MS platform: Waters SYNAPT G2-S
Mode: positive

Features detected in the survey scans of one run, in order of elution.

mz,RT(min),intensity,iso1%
357.812,23.48,4.1e2,-
458.779,23.48,4.1e2,-
388.810,23.48,3.6e2,-
234.952,23.56,6.6e2,-
210.909,23.56,4.4e2,-
400.833,23.56,4.3e2,-
264.852,23.56,3.8e2,-
135.044,23.56,3.5e2,-
304.884,23.62,5.1e2,-
218.902,23.62,4.7e2,-
125.986,23.62,4.2e2,-
278.906,23.62,3.4e2,-
105.954,23.62,2.8e2,-
317.851,23.67,8.9e2,-
369.831,23.67,7.2e2,-
340.808,23.67,5.8e2,-
225.913,23.67,4.7e2,-
144.983,23.67,4.1e2,-
210.112,23.67,3.8e2,-
131.950,23.67,3.7e2,-
324.843,23.67,3.5e2,-
164.945,23.67,2.9e2,-
258.887,23.75,1.2e3,-
310.874,23.75,6.3e2,-
172.979,23.75,4.7e2,-
394.818,23.75,4.6e2,-
270.979,23.75,4.6e2,-
224.128,23.75,4.5e2,-
170.927,23.75,4.4e2,-
239.877,23.75,4.3e2,-
292.861,23.75,4.1e2,-
282.873,23.75,4.1e2,-
248.860,23.75,4.1e2,-
358.851,23.75,4.0e2,-
418.819,23.75,3.0e2,-
376.857,23.81,1.1e3,-
413.268,23.81,8.6e2,-
264.859,23.81,7.4e2,-
298.845,23.81,5.5e2,-
242.923,23.81,5.4e2,-
